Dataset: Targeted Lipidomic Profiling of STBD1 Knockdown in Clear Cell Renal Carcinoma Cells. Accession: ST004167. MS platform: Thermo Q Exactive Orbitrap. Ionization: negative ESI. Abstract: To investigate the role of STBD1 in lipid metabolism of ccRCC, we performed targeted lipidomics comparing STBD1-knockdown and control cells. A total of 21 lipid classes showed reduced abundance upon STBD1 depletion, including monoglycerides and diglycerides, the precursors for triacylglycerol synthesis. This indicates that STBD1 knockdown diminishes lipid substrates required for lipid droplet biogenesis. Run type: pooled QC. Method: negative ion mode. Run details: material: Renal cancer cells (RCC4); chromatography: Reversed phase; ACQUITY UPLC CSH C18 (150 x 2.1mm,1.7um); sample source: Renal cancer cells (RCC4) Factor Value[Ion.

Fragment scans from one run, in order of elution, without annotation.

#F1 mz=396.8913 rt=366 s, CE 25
146.9224 100
192.9287 90
90.9314 46
84.9746 33
220.8365 30
106.9626 28
92.9922 27

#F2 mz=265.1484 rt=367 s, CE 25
265.1472 100
219.8453 16
204.8817 12
119.1076 11
202.9001 10
167.1609 9

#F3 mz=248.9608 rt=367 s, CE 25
112.9844 100

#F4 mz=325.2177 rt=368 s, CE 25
325.2172 100
97.4756 11
279.8597 11
77.8295 8
184.4281 7

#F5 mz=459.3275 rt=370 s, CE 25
459.3271 100
254.9230 9
174.9558 8
220.0199 6
176.9125 5
404.9742 5
170.1400 5
215.9155 4

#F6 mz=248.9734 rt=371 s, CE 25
248.9732 100
112.9844 1

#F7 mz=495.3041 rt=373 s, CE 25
401.2167 100
116.8652 85
130.8308 83

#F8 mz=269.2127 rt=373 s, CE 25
269.2121 100
132.9466 7

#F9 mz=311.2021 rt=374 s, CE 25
174.9554 100
311.1981 66
149.0963 12
86.9126 5

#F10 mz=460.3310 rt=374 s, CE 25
460.3306 100
97.4781 15
259.7512 12
349.2178 12
90.3076 11

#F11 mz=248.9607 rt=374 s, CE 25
112.9843 100

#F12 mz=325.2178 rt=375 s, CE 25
325.2172 100
279.8567 11
129.1463 10
164.8550 10
310.8945 9
284.3263 9
89.9902 9

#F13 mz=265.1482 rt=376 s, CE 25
265.1479 100
219.8447 21
103.0378 10
77.0003 9

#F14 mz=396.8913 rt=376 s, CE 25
192.9286 100
146.9224 95
90.9318 47
220.7679 45
168.0180 40
88.0378 36

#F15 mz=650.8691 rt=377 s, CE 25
174.9558 100
242.9433 84
310.9283 36
262.2224 29
543.4939 29
389.0452 28
266.0707 26
116.1494 26

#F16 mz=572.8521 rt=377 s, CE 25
97.4772 100
164.9261 91
109.7816 59

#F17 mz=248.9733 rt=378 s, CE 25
248.9732 100
112.9844 1

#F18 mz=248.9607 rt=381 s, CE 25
112.9843 100

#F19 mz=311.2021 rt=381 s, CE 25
174.9553 100
311.1993 65
149.0965 10
146.9605 7
262.8133 6
104.9526 5

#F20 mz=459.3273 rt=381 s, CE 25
459.3268 100
254.9190 11
323.3114 8
235.8609 6
183.8453 6

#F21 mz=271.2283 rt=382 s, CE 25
271.2274 100
97.4796 19
100.7868 16
212.1175 16

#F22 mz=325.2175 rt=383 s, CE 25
325.2188 100
279.8578 15
163.1124 11
136.1181 10
86.9471 10
104.0362 9
123.1518 9
175.0417 8

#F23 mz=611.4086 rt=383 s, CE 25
97.4807 100
299.3775 31
259.0461 30
542.2507 29
202.5835 29
99.0558 26
255.5247 26
378.6252 25

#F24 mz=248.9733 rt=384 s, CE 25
248.9732 100
112.9844 1

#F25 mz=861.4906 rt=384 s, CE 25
255.2330 100
793.5004 71
327.2332 69
406.9390 24
396.9626 23
283.0406 22
408.1138 21
452.0485 20
115.1237 20
143.0327 18

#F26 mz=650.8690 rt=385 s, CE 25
242.9434 100
174.9555 79
310.9313 42
486.4361 28

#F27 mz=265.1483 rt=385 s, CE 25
265.1479 100
151.9704 11
97.3070 10
111.5938 9
97.4773 9
183.4631 9
107.0089 8

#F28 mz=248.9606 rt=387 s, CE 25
112.9844 100

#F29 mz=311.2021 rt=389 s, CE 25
174.9553 100
311.1995 86
146.9601 16
149.0961 15
165.8101 5

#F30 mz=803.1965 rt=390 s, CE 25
276.9421 100
211.8857 89
95.1286 86
297.2734 84
223.0277 82
75.1002 73
